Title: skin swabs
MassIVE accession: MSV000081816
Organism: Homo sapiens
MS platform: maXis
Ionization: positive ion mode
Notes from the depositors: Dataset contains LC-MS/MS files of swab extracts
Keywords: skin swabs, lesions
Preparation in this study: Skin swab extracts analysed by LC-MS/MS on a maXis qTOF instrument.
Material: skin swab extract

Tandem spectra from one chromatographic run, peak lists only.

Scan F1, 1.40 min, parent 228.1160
> 95.081	31
> 111.008	67
> 116.071	84
> 182.984	43
> 183.110	69
> 183.141	22
> 205.038	92
> 228.118	999

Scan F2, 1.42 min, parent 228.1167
> 116.069	197
> 162.964	90
> 183.126	154
> 185.150	105
> 211.920	49
> 228.119	999

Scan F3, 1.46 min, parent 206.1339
> 76.072	45
> 102.050	22
> 103.055	26
> 103.073	21
> 146.059	75
> 171.116	21
> 188.069	189
> 188.124	69
> 189.073	26
> 206.137	999

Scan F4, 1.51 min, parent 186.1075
> 84.959	171
> 125.989	104
> 130.081	120
> 145.936	106
> 158.115	61
> 168.971	62
> 186.109	999

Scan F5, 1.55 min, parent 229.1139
> 86.094	90
> 111.981	90
> 116.068	261
> 118.085	104
> 163.942	53
> 165.075	53
> 169.058	59
> 183.112	561
> 211.054	59
> 229.117	999

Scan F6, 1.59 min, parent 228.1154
> 116.072	118
> 117.072	107
> 118.083	73
> 169.087	96
> 183.111	101
> 183.148	53
> 183.182	99
> 211.100	55
> 211.129	76
> 228.118	999

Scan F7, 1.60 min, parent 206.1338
> 101.064	28
> 102.052	17
> 103.072	23
> 128.950	55
> 188.071	30
> 188.124	212
> 189.131	51
> 189.158	39
> 199.831	26
> 206.137	999

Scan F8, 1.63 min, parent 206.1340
> 102.055	53
> 135.943	28
> 170.116	40
> 170.173	8
> 188.125	126
> 189.138	6
> 206.138	999

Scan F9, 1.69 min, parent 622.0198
> 161.965	539
> 248.995	670
> 269.942	598
> 312.998	578
> 317.099	552
> 373.952	506
> 475.989	690
> 478.012	605
> 502.008	559
> 540.014	999

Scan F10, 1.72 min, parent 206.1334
> 95.036	251
> 102.051	450
> 103.074	235
> 109.096	189
> 116.973	163
> 170.122	637
> 171.120	402
> 175.109	186
> 188.126	999

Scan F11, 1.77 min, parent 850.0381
> 228.117	488
> 236.963	206
> 254.973	236
> 270.125	259
> 295.128	288
> 477.489	256
> 563.966	213
> 672.780	285
> 807.986	999
> 850.051	711

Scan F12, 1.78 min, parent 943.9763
> 454.756	77
> 498.895	97
> 584.811	100
> 625.075	108
> 632.174	120
> 703.970	81
> 820.375	127
> 826.054	77
> 917.817	130
> 943.988	999

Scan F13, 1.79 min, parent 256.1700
> 83.081	124
> 109.083	125
> 117.077	116
> 125.064	144
> 131.074	80
> 151.103	23
> 164.894	98
> 196.077	80
> 197.120	81
> 239.146	999

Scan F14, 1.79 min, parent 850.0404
> 209.042	138
> 604.691	145
> 606.201	158
> 625.842	178
> 655.978	158
> 672.095	144
> 756.742	140
> 788.180	154
> 808.002	999
> 809.020	198

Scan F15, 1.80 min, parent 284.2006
> 89.057	85
> 133.083	88
> 155.185	64
> 176.058	41
> 192.028	56
> 209.139	54
> 239.146	999
> 240.149	105
> 249.184	51
> 255.999	35

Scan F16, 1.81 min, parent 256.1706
> 133.090	195
> 136.113	107
> 139.100	124
> 189.168	31
> 193.064	116
> 213.928	82
> 239.149	999
> 240.151	450

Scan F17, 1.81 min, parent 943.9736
> 380.909	946
> 446.961	893
> 459.948	666
> 704.882	666
> 727.827	733
> 728.525	879
> 736.168	893
> 760.129	440
> 860.153	400
> 911.933	999

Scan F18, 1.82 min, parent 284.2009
> 85.112	58
> 99.103	47
> 133.082	144
> 151.092	55
> 155.971	61
> 239.148	999
> 240.148	71
> 251.120	59
> 267.115	51
> 284.203	441

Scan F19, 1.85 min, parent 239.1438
> 87.044	216
> 89.060	298
> 103.093	164
> 133.082	132
> 177.124	179
> 223.115	147
> 239.147	999

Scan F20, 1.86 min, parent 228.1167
> 116.070	108
> 186.954	137
> 228.118	999

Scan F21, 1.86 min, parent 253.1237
> 85.097	314
> 103.035	247
> 156.074	155
> 168.974	70
> 169.082	161
> 206.143	244
> 207.123	177
> 208.133	314
> 237.221	174
> 253.128	999

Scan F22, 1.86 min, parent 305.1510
> 159.028	635
> 240.029	870
> 259.121	705
> 262.904	670
> 274.023	646
> 287.210	999
> 289.260	400
> 303.161	329

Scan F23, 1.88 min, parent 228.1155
> 100.110	202
> 107.102	208
> 116.069	202
> 125.116	107
> 186.951	180
> 187.963	54
> 228.117	999

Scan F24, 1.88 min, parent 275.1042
> 154.086	999
> 156.078	709
> 159.127	269
> 169.097	709
> 182.982	215
> 183.168	591
> 184.172	698
> 188.066	763
> 257.143	602
> 257.243	548

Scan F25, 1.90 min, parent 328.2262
> 133.083	409
> 226.105	252
> 231.129	179
> 247.113	153
> 282.146	177
> 283.172	999
> 284.173	427
> 299.135	186
> 311.208	148
> 312.183	155

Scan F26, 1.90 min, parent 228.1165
> 141.951	124
> 144.920	49
> 159.966	184
> 163.947	102
> 167.067	199
> 175.029	130
> 182.986	163
> 186.962	86
> 204.961	81
> 228.116	999

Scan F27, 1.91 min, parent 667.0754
> 164.927	157
> 203.977	120
> 228.122	199
> 381.934	108
> 487.916	92
> 520.750	106
> 539.258	91
> 558.003	113
> 622.031	999
> 623.036	199

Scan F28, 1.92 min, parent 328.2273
> 175.125	77
> 177.159	122
> 276.992	67
> 283.176	999
> 284.048	65
> 284.175	231
> 292.171	68
> 312.130	76
> 326.308	78
> 328.227	367

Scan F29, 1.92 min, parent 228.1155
> 144.958	903
> 146.927	831
> 186.959	999
> 210.071	951

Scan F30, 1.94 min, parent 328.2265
> 104.049	98
> 112.085	137
> 116.068	147
> 123.053	87
> 156.075	104
> 270.181	90
> 283.174	999
> 284.177	338
> 301.179	129
> 310.190	87

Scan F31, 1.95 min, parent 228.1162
> 109.060	61
> 171.096	80
> 183.100	69
> 186.952	135
> 209.130	125
> 228.118	999

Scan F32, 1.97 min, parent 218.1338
> 88.072	50
> 114.054	57
> 144.078	744
> 145.080	77
> 155.142	49
> 182.117	55
> 183.094	48
> 194.936	49
> 201.150	58
> 218.134	999

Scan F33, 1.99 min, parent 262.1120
> 187.086	358
> 188.070	747
> 189.057	431
> 198.111	266
> 216.055	231
> 217.092	294
> 218.131	999
> 218.184	228
> 222.877	260
> 244.109	224

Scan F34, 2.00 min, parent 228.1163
> 87.052	84
> 140.962	144
> 174.094	110
> 186.957	58
> 186.979	71
> 228.118	999

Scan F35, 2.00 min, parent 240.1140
> 99.111	999
> 139.113	790
> 151.143	406
> 160.029	941
> 170.927	534
> 221.094	697
> 223.120	395

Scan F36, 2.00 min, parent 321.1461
> 107.081	108
> 144.097	96
> 150.931	109
> 204.987	70
> 303.134	501
> 303.253	86
> 304.148	112
> 319.141	449
> 321.151	999

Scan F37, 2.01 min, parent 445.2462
> 210.110	125
> 225.150	144
> 228.118	999
> 228.188	128
> 229.122	203
> 233.156	131
> 240.114	273
> 240.155	140
> 241.120	140
> 410.863	131

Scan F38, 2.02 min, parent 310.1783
> 121.086	240
> 123.080	381
> 149.071	192
> 160.095	525
> 161.103	318
> 168.030	309
> 204.120	534
> 248.145	384
> 292.170	999
> 310.178	345

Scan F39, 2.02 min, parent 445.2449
> 222.101	90
> 228.119	999
> 229.130	162
> 240.119	237
> 241.113	80
> 241.138	92
> 261.137	81
> 265.077	81
> 300.210	78
> 407.061	109

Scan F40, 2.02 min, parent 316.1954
> 87.063	399
> 149.059	302
> 175.096	610
> 175.124	399
> 177.109	284
> 251.142	343
> 263.143	999
> 264.155	277
> 297.151	801
> 309.179	291

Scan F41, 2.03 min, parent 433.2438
> 169.100	230
> 188.093	174
> 226.103	161
> 228.119	999
> 229.117	232
> 245.122	184
> 264.149	186
> 302.050	149
> 393.840	204
> 431.433	204

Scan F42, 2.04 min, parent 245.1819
> 84.044	415
> 86.096	349
> 130.083	999
> 133.104	333
> 138.986	278
> 156.100	546
> 199.997	399
> 201.117	207
> 201.154	355
> 203.099	399

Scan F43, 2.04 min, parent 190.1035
> 95.048	85
> 144.076	110
> 144.100	999
> 145.101	209
> 158.010	78
> 172.099	196
> 173.092	98
> 190.103	298

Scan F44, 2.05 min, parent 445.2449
> 174.128	154
> 226.105	424
> 228.120	999
> 229.128	192
> 231.107	190
> 234.067	194
> 240.119	414
> 256.111	158
> 283.130	158
> 427.359	165

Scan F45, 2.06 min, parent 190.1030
> 118.083	145
> 143.948	32
> 144.100	999
> 150.930	46
> 172.033	34
> 172.095	269
> 172.160	20
> 190.105	565

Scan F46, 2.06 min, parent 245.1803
> 85.026	215
> 86.095	999
> 132.022	192
> 132.099	244
> 147.113	215
> 180.079	205
> 184.098	150
> 199.179	182
> 201.121	208
> 245.181	781

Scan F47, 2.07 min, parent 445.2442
> 208.091	106
> 227.042	117
> 228.117	999
> 228.175	119
> 229.125	107
> 240.120	325
> 266.063	104
> 299.152	93
> 442.201	101
> 443.228	119

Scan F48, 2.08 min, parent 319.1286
> 116.072	307
> 130.077	485
> 175.094	279
> 241.012	557
> 245.080	312
> 246.053	288
> 259.099	389
> 261.132	322
> 303.139	999
> 317.223	408

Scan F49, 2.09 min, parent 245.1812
> 86.095	999
> 132.100	385
> 155.068	283
> 187.098	336
> 218.113	305
> 223.904	321

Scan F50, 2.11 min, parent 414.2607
> 176.125	132
> 189.099	84
> 191.062	55
> 201.138	50
> 220.153	84
> 226.117	54
> 228.118	145
> 264.177	89
> 316.053	77
> 414.267	999

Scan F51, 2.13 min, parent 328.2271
> 89.057	62
> 126.132	40
> 133.086	85
> 177.109	79
> 281.177	42
> 283.174	999
> 284.177	179
> 303.049	39
> 310.176	50
> 328.231	706

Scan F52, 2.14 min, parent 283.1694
> 89.057	159
> 90.063	55
> 133.083	556
> 173.076	42
> 177.109	184
> 195.120	91
> 230.126	40
> 236.127	56
> 265.151	47
> 283.173	999

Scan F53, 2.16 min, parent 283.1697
> 89.057	131
> 133.083	305
> 177.107	183
> 195.122	36
> 221.136	85
> 237.132	57
> 239.157	66
> 248.087	51
> 260.014	30
> 283.174	999

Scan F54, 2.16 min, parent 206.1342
> 76.074	71
> 158.064	57
> 167.028	54
> 170.115	88
> 186.950	53
> 188.134	108
> 203.797	34
> 206.137	999

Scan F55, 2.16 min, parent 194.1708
> 192.974	154
> 194.116	999
> 194.169	277

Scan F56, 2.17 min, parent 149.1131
> 121.028	565
> 149.115	999

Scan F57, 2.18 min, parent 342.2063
> 131.071	543
> 221.143	429
> 251.156	324
> 265.092	397
> 279.983	401
> 297.153	812
> 308.190	410
> 324.171	374
> 324.188	365
> 342.205	999

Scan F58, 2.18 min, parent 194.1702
> 89.069	226
> 169.939	419
> 194.169	999

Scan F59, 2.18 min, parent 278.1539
> 141.090	35
> 146.083	49
> 149.095	33
> 168.990	51
> 188.126	999
> 188.162	34
> 188.194	54
> 189.130	124
> 221.903	44
> 234.143	40

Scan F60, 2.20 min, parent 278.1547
> 102.051	83
> 158.111	38
> 160.091	31
> 187.124	39
> 188.126	999
> 188.171	39
> 189.124	111
> 231.152	30
> 234.112	37
> 260.168	37
